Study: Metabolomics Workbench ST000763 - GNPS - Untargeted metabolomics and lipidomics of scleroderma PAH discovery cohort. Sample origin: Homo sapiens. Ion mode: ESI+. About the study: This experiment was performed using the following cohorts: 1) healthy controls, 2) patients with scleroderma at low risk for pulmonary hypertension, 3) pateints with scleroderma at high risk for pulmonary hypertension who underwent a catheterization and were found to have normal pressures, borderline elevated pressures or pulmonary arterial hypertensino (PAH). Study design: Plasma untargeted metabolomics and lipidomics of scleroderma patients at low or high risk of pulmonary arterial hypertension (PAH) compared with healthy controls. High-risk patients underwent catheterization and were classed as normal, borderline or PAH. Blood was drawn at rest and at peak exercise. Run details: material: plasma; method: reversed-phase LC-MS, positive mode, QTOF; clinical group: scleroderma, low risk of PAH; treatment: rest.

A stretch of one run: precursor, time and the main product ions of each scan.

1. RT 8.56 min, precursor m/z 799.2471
strong (>30%): 799.2470
medium (5-30%): 59.0628 184.0744 391.2859 392.2820
weak (<5%): 149.0227 279.1455 392.3050 651.1769 658.6373 670.6028 695.6142 766.5287 782.5745

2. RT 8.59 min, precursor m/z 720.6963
strong (>30%): 720.6998
medium (5-30%): 88.1134 579.5311 605.5492
weak (<5%): 59.0636 89.1157 184.0703 619.6174 630.4627 633.6203 644.6367 661.5304 662.6407 702.5444

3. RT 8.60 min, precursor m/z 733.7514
strong (>30%): 102.1285 184.0732 436.3438 632.6301 634.6293 698.5933
medium (5-30%): 282.2769 359.2911 435.3416 579.5428 600.5180 698.5165 716.5197 716.5853

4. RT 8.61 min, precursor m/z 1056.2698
strong (>30%): 1056.2708
medium (5-30%): 355.0692 371.1002 429.0849 445.1203
weak (<5%): 267.0015 281.0503 297.0830 341.0202 503.1011 503.1217 519.1372 577.1320

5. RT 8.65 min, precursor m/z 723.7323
strong (>30%): 88.1133 618.6155 723.7300
medium (5-30%): 264.2678 636.6266
weak (<5%): 369.3501 370.3535 600.6053 624.6254

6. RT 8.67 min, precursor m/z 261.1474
strong (>30%): 98.9767 159.0339 159.9982 160.0352
medium (5-30%): 88.1126 99.9812 139.9981 141.0067 141.0512 158.9952 177.0666 178.0567 200.9665 220.0951

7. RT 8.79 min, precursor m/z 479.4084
strong (>30%): 88.1131
medium (5-30%): 89.1161

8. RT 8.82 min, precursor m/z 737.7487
strong (>30%): 88.1136 632.6326 737.7468
medium (5-30%): 264.2687 650.6440
weak (<5%): 614.6221 620.6316 638.6444

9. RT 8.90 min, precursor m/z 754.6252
strong (>30%): 672.6257 754.6218
medium (5-30%): 713.3819

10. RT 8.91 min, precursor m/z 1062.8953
strong (>30%): 672.6256 1062.8970
medium (5-30%): 413.2666 1045.8380

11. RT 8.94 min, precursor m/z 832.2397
strong (>30%): 355.0695 832.2374
medium (5-30%): 221.0839 281.0506 429.0878 503.1065
weak (<5%): 207.0313 266.9988 295.1032 341.0179 415.0365 577.1222 815.2119

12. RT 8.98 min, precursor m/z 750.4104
strong (>30%): 709.3777
medium (5-30%): 750.4038

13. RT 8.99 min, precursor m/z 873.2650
strong (>30%): 873.2621
medium (5-30%): 786.5932
weak (<5%): 59.0629 184.0721 687.6312 855.7296

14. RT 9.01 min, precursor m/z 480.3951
strong (>30%): 88.1131 89.1169 480.3940
weak (<5%): 90.1210

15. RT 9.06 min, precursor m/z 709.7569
strong (>30%): 646.6486 709.7510
medium (5-30%): 88.1138 264.2678 622.6490 628.6383 664.6626
weak (<5%): 282.2774 410.3849 429.3727 664.4439 674.6213 692.6795

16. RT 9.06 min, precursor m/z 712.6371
strong (>30%): 712.6394
medium (5-30%): 441.3815 494.4301 495.4341
weak (<5%): 343.2268 344.2236 369.3441 412.3569 440.3849 467.4025 493.4247 521.4534 523.4648 695.5678

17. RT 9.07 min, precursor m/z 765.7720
strong (>30%): 102.1284 765.7764
medium (5-30%): 580.5331 646.6523 647.6469 648.6566 666.6658
weak (<5%): 88.1144 264.2672 579.5261 623.4962 660.6464 678.6710 747.6751

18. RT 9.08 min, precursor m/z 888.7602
strong (>30%): 853.7264 888.7574
medium (5-30%): 571.4727 577.5165 589.4761 590.4827 591.4866 597.4897 600.5139 601.5100 871.7243
weak (<5%): 575.4990 602.5258 603.5293

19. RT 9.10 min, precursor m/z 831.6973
strong (>30%): 831.6900
medium (5-30%): 519.4361 520.4431 521.4550 522.4611 814.6538
weak (<5%): 88.1132 184.0725 548.4742 574.4815 602.5182 744.5486 796.6363 814.6159

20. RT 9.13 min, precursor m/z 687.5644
strong (>30%): 687.5679
medium (5-30%): 652.6076
weak (<5%): 303.2295 319.2247 369.3468 370.3549 407.3337

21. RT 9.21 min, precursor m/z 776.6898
strong (>30%): 640.6271
medium (5-30%): 88.1124 360.3503 575.4935 577.5219 675.6713 716.4539
weak (<5%): 574.4888

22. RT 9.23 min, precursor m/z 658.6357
strong (>30%): 640.6290
medium (5-30%): 360.3533

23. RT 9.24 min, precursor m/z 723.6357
strong (>30%): 723.6375
medium (5-30%): 59.0636 88.1136 636.6669
weak (<5%): 340.2942 424.3892 578.5305 607.3802 608.5591 660.6635 663.4564 665.6436 678.6738 688.6353

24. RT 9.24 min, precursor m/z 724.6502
strong (>30%): 724.6438
medium (5-30%): 88.1135 507.4407 637.6712
weak (<5%): 59.0630 89.1177 369.3546 425.3730 439.3799 453.3994 465.4018 661.6642 664.6425 689.6431

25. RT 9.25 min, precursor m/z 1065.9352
strong (>30%): 391.2843 640.6287 675.6672
medium (5-30%): 149.0216 167.0333 279.1589 282.2705 360.3586 1048.8654

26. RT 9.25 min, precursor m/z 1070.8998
strong (>30%): 413.2659 680.6200 1070.8867
weak (<5%): 663.4447

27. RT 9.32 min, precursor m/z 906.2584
strong (>30%): 906.2560
medium (5-30%): 355.0687 429.0870
weak (<5%): 207.0323 221.0836 266.9980 281.0510 295.1012 341.0172 415.0343 503.1051 651.1299

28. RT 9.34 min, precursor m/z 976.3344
strong (>30%): 976.3274
medium (5-30%): 88.1135 894.7119 911.4544
weak (<5%): 88.0759 462.3707 793.6583 836.6593 893.4986 894.7795 911.5060 916.3616 916.5549 923.5106

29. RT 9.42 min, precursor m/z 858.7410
strong (>30%): 547.4724 549.4880 841.6917
medium (5-30%): 575.5039
weak (<5%): 573.4883 613.4856 823.6797

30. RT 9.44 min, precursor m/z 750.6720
strong (>30%): 88.1127 549.4882
medium (5-30%): 451.3802 477.3944 479.4026 491.4051 493.4281 505.4214 521.4506 535.4717 563.5074 577.5201 591.5349 715.6445

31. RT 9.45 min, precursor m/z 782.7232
strong (>30%): 184.0726
medium (5-30%): 88.1129 475.3383 523.4663 551.5031 599.4916 599.5383 723.4773 747.6168 765.6168

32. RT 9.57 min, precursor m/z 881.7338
strong (>30%): 881.7281
medium (5-30%): 796.6420
weak (<5%): 59.0636 576.5099 762.5040 795.6562 837.6451 846.6588

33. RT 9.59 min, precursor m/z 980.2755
strong (>30%): 980.2751
medium (5-30%): 281.0516 355.0712 429.0898 503.1073 963.7274
weak (<5%): 207.0336 221.0839 295.1044 341.0195 369.1228 415.0377 655.4947 963.2449

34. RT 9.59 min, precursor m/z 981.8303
strong (>30%): 964.7299
medium (5-30%): 656.4944
weak (<5%): 281.0515 291.2320 429.0898

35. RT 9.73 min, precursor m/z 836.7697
strong (>30%): 836.7602
medium (5-30%): 88.1135 549.4860 577.5170
weak (<5%): 521.4517 575.5032 819.6904

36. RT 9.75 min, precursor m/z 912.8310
strong (>30%): 601.5170 895.7371
medium (5-30%): 603.5331 613.4825
weak (<5%): 88.1138 599.5035 615.4979

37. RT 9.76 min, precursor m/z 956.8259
strong (>30%): 874.6931 956.8152
medium (5-30%): 88.1137
weak (<5%): 798.6696 873.7100 898.6836

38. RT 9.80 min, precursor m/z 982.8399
strong (>30%): 900.7051 982.8334
medium (5-30%): 88.1139 897.6909 924.7061 965.7330

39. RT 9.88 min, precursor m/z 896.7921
strong (>30%): 574.4899 575.4930 597.4803 598.4896 599.4954 600.5046 601.5098 879.7336
medium (5-30%): 573.4870 596.4748 602.5201 603.5238 624.5055 625.5071

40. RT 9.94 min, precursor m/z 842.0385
strong (>30%): 102.1288 547.4520 742.9878

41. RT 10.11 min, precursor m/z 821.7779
strong (>30%): 522.4583 523.4705 524.4735 547.4707 548.4738 550.4893 575.5005 576.5048
medium (5-30%): 520.4425 521.4550 549.4860 577.5165 578.5201 604.5359

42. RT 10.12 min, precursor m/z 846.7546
strong (>30%): 547.4672 549.4828 573.4820 575.4976 601.5132 829.7215 846.7473
medium (5-30%): 263.2361 313.2730 577.5137 603.5276 811.7124 844.0476
weak (<5%): 237.2206

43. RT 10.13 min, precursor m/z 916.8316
strong (>30%): 88.1130 916.8234
medium (5-30%): 603.5308
weak (<5%): 601.5159 605.5469 899.7588

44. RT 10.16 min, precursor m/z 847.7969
strong (>30%): 548.4739 549.4861 550.4886 552.5052 573.4856 574.4882 575.5012 576.5039 602.5198
medium (5-30%): 547.4700 551.5016 578.5195 601.5157 830.7275

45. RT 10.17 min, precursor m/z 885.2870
strong (>30%): 563.5012 564.5068 866.8303 867.8336 877.7261 885.2874
medium (5-30%): 264.2663 575.4989 580.8264 597.4844 599.5124 612.4989 867.7608 868.7432

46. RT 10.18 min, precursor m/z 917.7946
strong (>30%): 88.1135 605.5498 606.5540
medium (5-30%): 604.5399 637.4221 661.4253 900.7687
weak (<5%): 616.5009

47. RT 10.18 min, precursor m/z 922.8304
strong (>30%): 575.5030 601.5175 603.5331 623.5023 625.5184 905.7583
medium (5-30%): 269.2267 287.2374 337.2743 339.2892 599.5024 621.4869 627.5334 649.5188

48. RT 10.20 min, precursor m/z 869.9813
strong (>30%): 113.1001 238.2412 265.2671 572.5918 574.4796 587.5878 588.6121 589.4812 600.5290
medium (5-30%): 572.5776

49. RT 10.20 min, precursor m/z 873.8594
strong (>30%): 573.4847 574.4879 575.4992 576.5023 577.5154 578.5183 599.4995 600.5032 602.5179 856.7424
medium (5-30%): 261.2209 313.2732 601.5179 838.7336

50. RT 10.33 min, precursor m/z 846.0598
strong (>30%): 266.2777 547.4669 548.5704 573.4507 573.4845 758.5663 828.7830 828.8541
medium (5-30%): 265.2761 589.5916

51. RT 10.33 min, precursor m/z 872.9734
strong (>30%): 575.5006 599.4996 855.7323
medium (5-30%): 551.5014 573.4850 577.5156 601.5190

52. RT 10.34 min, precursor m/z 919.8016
strong (>30%): 88.1134 613.8896 614.8936
medium (5-30%): 615.8939

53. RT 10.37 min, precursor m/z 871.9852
strong (>30%): 573.4948 574.4856 574.5919 599.4847 600.5032 854.7248
medium (5-30%): 252.2711 265.2670 573.4664 576.5178 587.5881 597.4822 770.5999 854.8202

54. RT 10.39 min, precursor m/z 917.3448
strong (>30%): 612.8835 613.8908 917.3426
medium (5-30%): 611.8795 614.8948

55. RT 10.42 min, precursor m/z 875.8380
strong (>30%): 575.5016 576.5048 577.5168 578.5197 601.5173 602.5204 858.7606
medium (5-30%): 313.2744 552.5068 574.4908 580.5370 603.5345 604.5361 840.7497

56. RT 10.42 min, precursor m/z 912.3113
strong (>30%): 591.5318 894.8600 912.3143
medium (5-30%): 287.2351 589.5244 607.8481 608.8549 609.8605 610.8699 611.8732 613.5140 614.6172 625.5176 895.7678

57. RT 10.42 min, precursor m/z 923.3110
strong (>30%): 923.3046
weak (<5%): 575.4883 577.5121 578.5052 601.5310 602.5375 613.8743 623.4892 634.8426 634.8685 649.5113 650.5538 841.7161 905.7650

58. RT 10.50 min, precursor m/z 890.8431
strong (>30%): 590.5198 591.5256 592.5353 593.5406 602.5207 603.5222
medium (5-30%): 577.5084 589.5129 601.5167 604.5375 605.5363 616.5349 617.5421 873.7781

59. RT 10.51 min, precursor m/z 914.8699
strong (>30%): 601.5193 615.5332 617.5474 897.7913
medium (5-30%): 587.5024 589.5154 591.5305 599.5001 603.5305 627.5307 629.5503 641.5495 879.7816 896.8735

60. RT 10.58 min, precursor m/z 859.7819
strong (>30%): 577.5152 859.7729
medium (5-30%): 579.5344 603.5305
weak (<5%): 529.4985 575.5003 758.5679 841.7538
